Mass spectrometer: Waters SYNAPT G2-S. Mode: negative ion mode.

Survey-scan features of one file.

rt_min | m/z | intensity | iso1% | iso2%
2.25 | 425.012 | 3.2e3 | - | -
2.25 | 327.108 | 3.1e3 | - | -
2.25 | 162.056 | 2.7e3 | - | -
2.25 | 352.098 | 2.1e3 | - | -
2.25 | 462.967 | 1.9e3 | - | -
2.25 | 630.184 | 7.4e2 | - | -
2.25 | 157.014 | 7.2e2 | - | -
2.25 | 270.008 | 4.9e2 | - | -
2.25 | 212.484 | 3.6e2 | - | -
2.27 | 612.176 | 4.0e3 | 39 | -
2.27 | 261.125 | 1.3e3 | - | -
2.27 | 614.193 | 1.1e3 | 54 | -
2.27 | 465.989 | 8.4e2 | - | -
2.27 | 334.133 | 5.9e2 | - | -
2.28 | 286.002 | 3.0e3 | - | -
2.28 | 343.102 | 1.0e3 | - | -
2.28 | 376.143 | 6.0e2 | - | -
2.28 | 272.991 | 5.9e2 | - | -
2.28 | 212.389 | 5.9e2 | - | -
2.28 | 212.363 | 5.9e2 | - | -
2.28 | 212.400 | 5.5e2 | - | -
2.30 | 305.070 | 4.1e3 | - | -
2.30 | 318.102 | 1.4e3 | - | -
2.30 | 639.231 | 1.2e3 | - | -
2.30 | 187.007 | 6.8e2 | - | -
2.30 | 212.467 | 5.8e2 | - | -
2.30 | 451.092 | 4.9e2 | - | -
2.32 | 831.272 | 2.3e3 | - | -
2.32 | 248.096 | 1.6e3 | - | -
2.32 | 378.160 | 1.3e3 | - | -
2.32 | 355.139 | 1.1e3 | - | -
2.32 | 207.066 | 7.6e2 | - | -
2.32 | 379.160 | 7.0e2 | - | -
2.32 | 152.035 | 3.1e2 | - | -
2.33 | 672.103 | 4.3e3 | - | -
2.33 | 273.091 | 4.2e3 | - | -
2.33 | 268.037 | 4.0e3 | - | -
2.33 | 549.255 | 1.8e3 | - | -
2.33 | 228.124 | 1.1e3 | - | -
2.33 | 304.122 | 8.5e2 | - | -
2.33 | 418.180 | 7.9e2 | - | -
2.33 | 256.975 | 4.6e2 | - | -
2.35 | 449.108 | 3.2e3 | - | -
2.35 | 461.074 | 2.8e3 | 20 | -
2.35 | 153.019 | 2.1e3 | - | -
2.35 | 405.213 | 1.9e3 | - | -
2.35 | 297.062 | 1.3e3 | - | -
2.35 | 121.029 | 9.7e2 | - | -
2.35 | 369.115 | 8.4e2 | - | -
2.37 | 290.107 | 1.9e3 | 20 | -
2.37 | 352.143 | 1.9e3 | - | -
2.37 | 367.104 | 1.0e3 | - | -
2.37 | 351.129 | 9.6e2 | - | -
2.37 | 329.123 | 8.2e2 | - | -
2.37 | 274.075 | 7.5e2 | - | -
2.37 | 295.084 | 3.1e2 | - | -
2.39 | 419.193 | 2.8e3 | - | -
2.39 | 261.044 | 2.1e3 | - | -
2.39 | 523.181 | 1.7e3 | - | -
2.39 | 365.182 | 1.7e3 | - | -
2.39 | 491.124 | 1.4e3 | - | -
2.39 | 389.182 | 1.4e3 | - | -
2.39 | 332.117 | 1.1e3 | - | -
2.39 | 285.134 | 9.6e2 | - | -
2.39 | 229.017 | 9.0e2 | - | -
2.39 | 307.085 | 5.3e2 | - | -
2.39 | 269.066 | 4.6e2 | - | -
2.39 | 292.121 | 4.4e2 | - | -
2.41 | 595.131 | 3.6e3 | 34 | -
2.41 | 650.213 | 3.4e3 | - | -
2.41 | 160.040 | 3.3e3 | - | -
2.41 | 424.165 | 2.3e3 | 30 | -
2.41 | 639.187 | 2.1e3 | - | -
2.41 | 289.038 | 1.8e3 | - | -
2.41 | 157.050 | 1.7e3 | - | -
2.41 | 162.023 | 1.7e3 | - | -
2.41 | 274.004 | 1.6e3 | - | -
2.41 | 169.086 | 1.4e3 | - | -
2.41 | 228.088 | 1.2e3 | - | -
2.41 | 306.101 | 1.0e3 | - | -
2.41 | 272.151 | 1.0e3 | - | -
2.41 | 113.060 | 9.8e2 | - | -
2.41 | 245.139 | 9.5e2 | - | -
2.41 | 137.024 | 8.1e2 | - | -
2.41 | 336.112 | 7.8e2 | - | -
2.41 | 343.066 | 7.3e2 | - | -
2.41 | 405.134 | 3.2e2 | - | -
2.41 | 279.000 | 2.8e2 | - | -
2.43 | 565.121 | 4.2e3 | 29 | -
2.43 | 361.114 | 2.4e3 | - | -
2.43 | 321.155 | 2.2e3 | - | -
2.43 | 203.129 | 2.0e3 | - | -
2.43 | 270.991 | 1.8e3 | - | -
2.43 | 258.134 | 1.6e3 | - | -
2.43 | 211.061 | 1.3e3 | - | -
2.43 | 621.111 | 1.2e3 | 47 | -
2.43 | 199.097 | 1.2e3 | - | -
2.43 | 231.991 | 1.1e3 | - | -
2.43 | 269.045 | 1.1e3 | - | -
2.43 | 261.134 | 8.6e2 | - | -
2.43 | 397.149 | 7.7e2 | - | -
2.43 | 399.038 | 6.4e2 | - | -
2.43 | 204.069 | 6.2e2 | - | -
2.43 | 229.108 | 5.4e2 | - | -
2.43 | 309.102 | 3.9e2 | - | -
2.43 | 230.013 | 3.2e2 | - | -
2.43 | 648.134 | 3.1e2 | - | -
2.45 | 259.028 | 3.8e3 | - | -
2.45 | 212.093 | 3.2e3 | - | -
2.45 | 177.055 | 1.7e3 | - | -
2.45 | 135.045 | 1.5e3 | - | -
2.45 | 171.102 | 1.4e3 | - | -
2.45 | 359.135 | 1.4e3 | - | -
2.45 | 511.054 | 9.3e2 | - | -
2.45 | 314.105 | 5.9e2 | - | -
2.45 | 369.083 | 5.8e2 | - | -
2.45 | 167.070 | 5.8e2 | - | -
2.45 | 330.102 | 2.5e2 | - | -
2.47 | 523.145 | 2.8e3 | - | -
2.47 | 279.018 | 2.5e3 | - | -
2.47 | 431.192 | 2.3e3 | - | -
2.47 | 214.108 | 1.5e3 | - | -
2.47 | 389.146 | 1.3e3 | - | -
2.47 | 345.155 | 1.3e3 | - | -
2.47 | 276.091 | 1.3e3 | - | -
2.47 | 333.156 | 1.2e3 | - | -
2.47 | 223.060 | 9.6e2 | - | -
2.47 | 403.124 | 9.5e2 | - | -
2.47 | 427.071 | 6.9e2 | - | -
2.47 | 391.159 | 6.4e2 | - | -
2.47 | 286.130 | 5.6e2 | - | -
2.47 | 324.072 | 5.5e2 | - | -
2.47 | 391.126 | 4.4e2 | - | -
2.47 | 244.996 | 4.0e2 | - | -
2.47 | 282.969 | 3.8e2 | - | -
2.47 | 265.003 | 3.7e2 | - | -
2.47 | 197.045 | 3.2e2 | - | -
2.47 | 329.160 | 3.1e2 | - | -
2.47 | 269.138 | 2.9e2 | - | -
2.48 | 243.124 | 3.5e3 | - | -
2.48 | 457.182 | 2.2e3 | - | -
2.48 | 537.197 | 2.0e3 | - | -
2.48 | 242.103 | 1.3e3 | - | -
2.48 | 228.124 | 1.3e3 | - | -
2.48 | 429.211 | 1.2e3 | - | -
2.48 | 211.097 | 1.1e3 | - | -
2.48 | 651.121 | 9.1e2 | - | -
2.48 | 302.034 | 8.2e2 | - | -
2.48 | 361.153 | 6.4e2 | - | -
2.48 | 408.090 | 5.2e2 | - | -
2.48 | 459.186 | 4.5e2 | - | -
2.48 | 301.038 | 4.2e2 | - | -
2.50 | 371.098 | 3.3e3 | - | -
2.50 | 239.997 | 3.1e3 | 18 | -
2.50 | 240.124 | 2.9e3 | - | -
2.50 | 157.087 | 2.3e3 | - | -
2.50 | 321.059 | 1.6e3 | - | -
2.50 | 252.088 | 1.4e3 | - | -
2.50 | 123.044 | 1.2e3 | - | -
2.50 | 429.214 | 9.1e2 | - | -
2.50 | 378.158 | 8.5e2 | - | -
2.50 | 147.045 | 6.3e2 | - | -
2.50 | 159.030 | 5.9e2 | - | -
2.50 | 161.044 | 5.1e2 | - | -
2.50 | 357.068 | 4.3e2 | - | -
2.50 | 297.005 | 3.6e2 | - | -
2.52 | 290.107 | 3.9e3 | - | -
2.52 | 195.102 | 3.2e3 | - | -
2.52 | 158.082 | 3.1e3 | - | -
2.52 | 456.158 | 3.1e3 | - | -
2.52 | 535.110 | 2.6e3 | - | -
2.52 | 229.144 | 2.5e3 | - | -
2.52 | 371.135 | 2.4e3 | - | -
2.52 | 255.066 | 1.8e3 | - | -
2.52 | 244.118 | 1.4e3 | - | -
2.52 | 308.116 | 1.3e3 | - | -
2.52 | 354.158 | 1.2e3 | - | -
2.52 | 287.150 | 1.0e3 | - | -
2.52 | 318.101 | 1.0e3 | - | -
2.52 | 144.045 | 9.8e2 | - | -
2.52 | 260.058 | 9.0e2 | - | -
2.52 | 131.036 | 8.7e2 | - | -
2.52 | 537.160 | 8.6e2 | - | -
2.52 | 331.102 | 8.2e2 | - | -
2.52 | 255.087 | 7.4e2 | - | -
2.52 | 475.127 | 3.8e2 | - | -
2.53 | 258.135 | 1.6e3 | - | -
2.53 | 351.069 | 1.5e3 | - | -
2.53 | 287.023 | 1.5e3 | - | -
2.53 | 235.119 | 1.0e3 | - | -
2.53 | 127.076 | 9.6e2 | - | -
2.53 | 401.147 | 9.2e2 | - | -
2.53 | 306.100 | 7.5e2 | - | -
2.53 | 155.107 | 7.3e2 | - | -
2.53 | 171.065 | 6.2e2 | - | -
2.53 | 445.205 | 5.7e2 | - | -
2.53 | 427.062 | 4.6e2 | - | -
2.53 | 443.161 | 2.9e2 | - | -
2.55 | 124.040 | 3.6e3 | - | -
2.55 | 463.089 | 2.1e3 | - | -
